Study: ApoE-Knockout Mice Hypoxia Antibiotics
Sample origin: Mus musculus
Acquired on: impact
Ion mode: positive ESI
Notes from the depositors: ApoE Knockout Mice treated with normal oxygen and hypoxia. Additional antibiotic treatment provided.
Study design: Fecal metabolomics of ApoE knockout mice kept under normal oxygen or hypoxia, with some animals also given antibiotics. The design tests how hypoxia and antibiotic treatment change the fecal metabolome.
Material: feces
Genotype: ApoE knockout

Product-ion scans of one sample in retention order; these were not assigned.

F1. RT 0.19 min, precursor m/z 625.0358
strong (>30%): 622.028 623.030
medium (5-30%): 477.989 540.005 541.010 558.015
weak (<5%): 289.944 331.955 351.960 393.969 413.977 415.971 455.988 475.993

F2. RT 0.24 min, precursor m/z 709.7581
strong (>30%): 365.106
medium (5-30%): 169.985 185.046 203.054 366.108 367.119 622.031
weak (<5%): 168.064 186.046 245.075 270.004 366.050 366.950 623.036

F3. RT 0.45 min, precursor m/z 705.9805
strong (>30%): 602.022 705.983
medium (5-30%): 84.955 540.012 562.011 582.022 601.893 603.034 622.032 677.982 685.976 688.014 690.000 703.976

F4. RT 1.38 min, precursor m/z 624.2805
strong (>30%): 622.029
medium (5-30%): 477.989 540.006 558.016
weak (<5%): 331.954 393.970 455.987 475.994 541.008

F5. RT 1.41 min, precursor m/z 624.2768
strong (>30%): 622.029
medium (5-30%): 477.988 540.006
weak (<5%): 351.962 393.970 413.977 415.975 455.989 475.993 558.018

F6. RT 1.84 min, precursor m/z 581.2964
strong (>30%): 202.082 273.120
medium (5-30%): 102.091 110.074 136.072 169.133 187.065 195.081 200.139 228.136 261.153 295.081 457.276 501.335

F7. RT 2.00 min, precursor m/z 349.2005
strong (>30%): 119.085 121.065 133.101 145.066 147.079 163.076 195.115 197.094 209.132 267.175 347.185
medium (5-30%): 159.081 159.120 329.173

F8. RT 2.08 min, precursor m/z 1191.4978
strong (>30%): 462.267 480.276 498.287
medium (5-30%): 337.253 463.270 478.262 481.280 499.289 514.281 516.296 1013.578 1031.585 1032.586 1111.542

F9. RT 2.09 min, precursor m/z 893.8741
strong (>30%): 462.267 463.269 480.275
medium (5-30%): 337.252 338.255 460.251 464.268 478.261 481.280 498.287 499.290
weak (<5%): 126.022 319.241 516.299

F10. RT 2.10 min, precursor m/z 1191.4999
strong (>30%): 462.267 463.270 480.277 498.287
medium (5-30%): 337.252 464.269 481.279 499.290 516.296 1013.577 1014.573 1031.588 1032.587 1111.540

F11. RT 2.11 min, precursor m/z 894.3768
strong (>30%): 462.267 463.269 480.277
medium (5-30%): 319.243 337.252 338.256 464.266 478.257 481.281 498.287 499.291 516.296
weak (<5%): 126.022 208.065

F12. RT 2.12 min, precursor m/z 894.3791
strong (>30%): 462.266 463.269 480.277
medium (5-30%): 319.242 337.252 338.257 464.268 478.260 481.280 498.286 499.293
weak (<5%): 126.021 208.064 516.297

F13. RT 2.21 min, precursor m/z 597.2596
strong (>30%): 343.165 344.171 345.177 462.267 470.263 595.344
medium (5-30%): 126.022 208.064 337.252 346.180 463.270 469.252 471.266 594.335

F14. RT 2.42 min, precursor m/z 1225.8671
strong (>30%): 355.264 373.275
medium (5-30%): 356.267 374.277 391.284 817.580
weak (<5%): 337.253 375.280 392.287 409.293 818.583

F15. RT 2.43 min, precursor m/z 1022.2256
strong (>30%): 355.263 373.274
medium (5-30%): 337.252 356.267 374.277 391.284
weak (<5%): 159.117 357.269 375.279 392.286 409.293 817.578

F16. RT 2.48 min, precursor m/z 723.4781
strong (>30%): 355.263 373.272
medium (5-30%): 159.116 161.133 193.125 251.180 252.182 269.191 297.186 315.198 317.213 337.254 356.267 374.278

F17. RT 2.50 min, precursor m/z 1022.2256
strong (>30%): 355.264 373.274 391.284
medium (5-30%): 337.253 356.267 374.278 392.287
weak (<5%): 159.118 338.256 357.268 375.279 393.290 817.579 818.581

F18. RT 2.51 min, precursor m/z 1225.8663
strong (>30%): 355.264 373.274 391.284
medium (5-30%): 337.253 356.267 371.257 374.277 389.270 392.287 407.279 817.580 818.579
weak (<5%): 375.280 408.281

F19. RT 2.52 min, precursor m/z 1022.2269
strong (>30%): 355.263 373.274 391.284
medium (5-30%): 337.252 356.266 374.276 392.288
weak (<5%): 159.117 319.244 338.257 357.272 375.279 817.580 818.577

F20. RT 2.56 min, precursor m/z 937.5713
strong (>30%): 355.263 373.274 397.310 413.303 414.310 415.319
medium (5-30%): 159.119 337.255 356.266 374.275 391.282 395.296 398.312 416.322

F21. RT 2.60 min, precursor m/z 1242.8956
strong (>30%): 373.275
medium (5-30%): 355.264 374.278 391.285 426.322 427.325 817.580 818.585
weak (<5%): 375.280 431.276 799.570 800.573 819.586

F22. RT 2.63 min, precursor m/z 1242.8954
strong (>30%): 373.275
medium (5-30%): 355.263 374.278 391.284 426.321 427.325 817.580 818.585
weak (<5%): 375.280 392.288 431.276 799.569 800.573 819.584

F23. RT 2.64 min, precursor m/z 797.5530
strong (>30%): 355.263 373.273
medium (5-30%): 245.154 247.169 261.185 337.256 353.246 356.267 371.259 374.276 375.279 389.267 390.272
weak (<5%): 161.134

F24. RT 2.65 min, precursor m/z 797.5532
strong (>30%): 355.263 373.273
medium (5-30%): 231.177 241.197 245.154 247.169 335.234 337.252 353.245 354.250 356.266 371.259 374.276 389.267

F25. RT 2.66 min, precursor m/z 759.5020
strong (>30%): 305.212 355.263 373.274 374.277
medium (5-30%): 159.117 184.072 247.170 306.212 315.196 319.192 337.250 356.263 391.285 431.276

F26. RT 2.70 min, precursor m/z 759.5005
strong (>30%): 184.072 305.209 355.264 373.274
medium (5-30%): 180.100 243.177 299.200 319.192 337.249 351.179 351.217 355.181 356.265 374.280

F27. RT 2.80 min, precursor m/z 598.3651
strong (>30%): 180.103
medium (5-30%): 181.106 303.170
weak (<5%): 124.076 182.109 304.175 305.182 345.179 470.264

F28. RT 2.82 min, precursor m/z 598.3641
strong (>30%): 180.103
medium (5-30%): 181.106 303.170 304.174
weak (<5%): 124.077 126.090 182.110 208.063 305.184 464.283 470.263

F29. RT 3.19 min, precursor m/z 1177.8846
strong (>30%): 357.281 358.283
medium (5-30%): 339.269 375.290 785.592 786.595
weak (<5%): 357.238 359.286 376.293 393.300 767.580

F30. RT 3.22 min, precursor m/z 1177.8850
strong (>30%): 357.280
medium (5-30%): 358.283 375.290 785.591
weak (<5%): 339.269 357.244 359.286 376.293 786.594

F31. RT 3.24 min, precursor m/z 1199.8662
strong (>30%): 415.283
medium (5-30%): 413.267 416.285 433.292 434.297 807.572 808.575
weak (<5%): 414.270 417.289 809.581

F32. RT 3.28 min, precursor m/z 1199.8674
strong (>30%): 415.282
medium (5-30%): 413.267 414.273 416.284 433.291 434.296 807.572 808.575
weak (<5%): 417.284 809.576

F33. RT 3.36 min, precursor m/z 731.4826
strong (>30%): 321.182 339.193
medium (5-30%): 184.073 322.188 340.197 341.195 413.268 415.280
weak (<5%): 184.036 319.188 339.248 347.183 362.204 414.264

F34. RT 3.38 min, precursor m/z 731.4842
strong (>30%): 321.184 339.192
medium (5-30%): 184.073 322.186 323.191 337.232 339.252 340.195 341.200 362.210 376.295 413.265 415.279
weak (<5%): 303.197

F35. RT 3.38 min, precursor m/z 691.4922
strong (>30%): 282.281 357.279
medium (5-30%): 184.072 189.167 211.150 229.203 247.169 252.270 253.196 283.282 299.203 339.269 355.241 358.282

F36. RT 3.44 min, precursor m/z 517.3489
strong (>30%): 184.074
medium (5-30%): 104.106 125.000 146.982 313.274 459.247 517.348
weak (<5%): 86.095 457.229 460.249 502.337 515.332

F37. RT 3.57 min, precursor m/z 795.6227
strong (>30%): 104.108 184.075 496.338
medium (5-30%): 478.330 497.342 498.344
weak (<5%): 86.095 185.077 258.109 313.275 459.247 479.333 518.318

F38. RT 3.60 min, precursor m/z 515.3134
strong (>30%): 104.107 459.248
medium (5-30%): 146.983 313.273 460.250
weak (<5%): 86.097 164.994 184.075 314.279 415.223 478.326

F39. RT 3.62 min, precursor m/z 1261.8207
strong (>30%): 104.107 459.246 518.321
medium (5-30%): 459.173 460.251 496.337 497.343 518.231 519.326 520.328 1013.653 1014.659 1015.663
weak (<5%): 86.096

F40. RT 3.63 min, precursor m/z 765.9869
strong (>30%): 104.107 184.075 459.248 460.252 518.319
medium (5-30%): 313.266 461.258 478.320 486.285 496.342 515.307 519.325 544.340 763.476

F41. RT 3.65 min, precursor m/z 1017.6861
strong (>30%): 184.074 496.339 522.354
medium (5-30%): 104.107 185.079 459.247 460.248 478.331 497.341 518.319 519.322 520.328 523.359 1017.684

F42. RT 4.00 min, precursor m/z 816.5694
strong (>30%): 459.248 518.320 519.324
medium (5-30%): 104.106 146.984 184.075 264.269 460.251 520.321
weak (<5%): 105.109 165.089 185.082 638.606 656.623

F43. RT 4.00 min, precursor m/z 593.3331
strong (>30%): 180.102 184.075 301.154 302.159
medium (5-30%): 109.101 133.091 148.006 149.010 163.090 273.159 293.208 300.148 303.171 426.264

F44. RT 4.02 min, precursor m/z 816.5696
strong (>30%): 104.107 184.076 459.250 518.321 519.322
medium (5-30%): 79.058 86.094 124.997 146.981 282.281 460.246 461.248 520.327 638.604

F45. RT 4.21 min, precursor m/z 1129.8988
strong (>30%): 359.294
medium (5-30%): 135.116 163.149 191.181 195.140 209.155 223.171 237.184 249.185 263.200 323.273 341.283 342.287 360.297

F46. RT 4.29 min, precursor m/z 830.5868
strong (>30%): 104.108 487.278 546.353 547.356
medium (5-30%): 146.984 184.076 341.273 488.281 532.342 548.351
weak (<5%): 179.143 487.174 489.291 646.490

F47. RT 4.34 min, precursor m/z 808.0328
strong (>30%): 184.074 487.283
medium (5-30%): 104.108 105.109 155.021 488.281 546.352 547.352 805.500
weak (<5%): 104.042 164.998 264.271 339.714 524.369

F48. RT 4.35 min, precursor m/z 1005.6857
strong (>30%): 524.370
medium (5-30%): 104.075 104.107 184.073 487.281 488.277 524.310 525.375 526.370 546.354 547.353 548.356
weak (<5%): 525.228 726.594

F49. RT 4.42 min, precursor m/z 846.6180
strong (>30%): 104.107 487.279 546.352
medium (5-30%): 488.283 547.353 548.359
weak (<5%): 86.096 146.983 341.305 489.281 544.330

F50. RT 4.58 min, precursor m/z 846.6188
strong (>30%): 104.108 487.279 546.349 547.355
medium (5-30%): 146.983 300.293 341.300 488.281 548.357 665.630
weak (<5%): 282.276 283.283 546.238 664.596

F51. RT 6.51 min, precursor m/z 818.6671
strong (>30%): 184.073
medium (5-30%): 185.074 264.272 265.254 282.281 283.279 300.287 318.302 560.507 638.607 639.611 656.626
weak (<5%): 657.619 756.496

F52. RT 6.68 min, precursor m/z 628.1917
strong (>30%): 223.064 225.045 285.009 299.063 355.071 359.027
medium (5-30%): 224.065 267.004 281.051 282.057 300.065 303.020 356.072 357.067

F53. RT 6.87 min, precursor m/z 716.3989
strong (>30%): 119.086 184.074
medium (5-30%): 91.051 120.088 146.984 195.004 215.118 237.101 263.111 303.182 304.181 699.383 700.385
weak (<5%): 304.147

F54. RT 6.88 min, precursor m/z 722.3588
strong (>30%): 184.074 722.359
medium (5-30%): 117.094 125.003 185.077 186.081 720.561
weak (<5%): 95.089 104.103 108.092 133.066 184.018 213.109 542.478

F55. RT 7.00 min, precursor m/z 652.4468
strong (>30%): 218.155 435.299
medium (5-30%): 219.157 220.159 264.270 436.303 437.308
weak (<5%): 184.072 250.252 262.221 263.765 282.285 296.295 649.552

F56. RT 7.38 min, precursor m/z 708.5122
strong (>30%): 184.074
medium (5-30%): 124.999 185.075 439.207 495.265 496.268 551.330 552.338 607.386 608.395 663.453 664.456
weak (<5%): 553.331 609.400

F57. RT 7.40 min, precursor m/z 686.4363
strong (>30%): 686.440
weak (<5%): 117.095 175.133 281.298 282.276 300.277 404.234 497.284 498.276 554.337 610.398 644.375 650.582 683.696

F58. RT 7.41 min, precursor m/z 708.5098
strong (>30%): 184.074 551.326
medium (5-30%): 86.099 185.075 439.200 440.208 495.267 496.272 552.336 607.390 608.399 663.450 664.453
weak (<5%): 383.141

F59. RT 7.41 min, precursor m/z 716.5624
strong (>30%): 184.074 252.267 264.270
medium (5-30%): 117.094 195.003 265.272 266.286 282.275 329.247 506.487 518.494 520.504 537.497 650.593

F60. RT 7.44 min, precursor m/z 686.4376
strong (>30%): 686.437
weak (<5%): 123.060 143.101 164.010 266.286 270.276 282.274 458.495 497.265 553.336 554.284 554.335 610.400 684.789

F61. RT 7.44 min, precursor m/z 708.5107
strong (>30%): 184.074 495.264 551.329 607.388
medium (5-30%): 185.077 439.201 496.270 552.330 608.399 663.450 664.453 665.458 706.547
weak (<5%): 496.225

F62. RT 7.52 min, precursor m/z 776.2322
strong (>30%): 167.053 184.075 223.065 299.063 341.017 355.070 356.070 359.028 371.098 429.089
medium (5-30%): 224.069 225.048 357.070 373.080
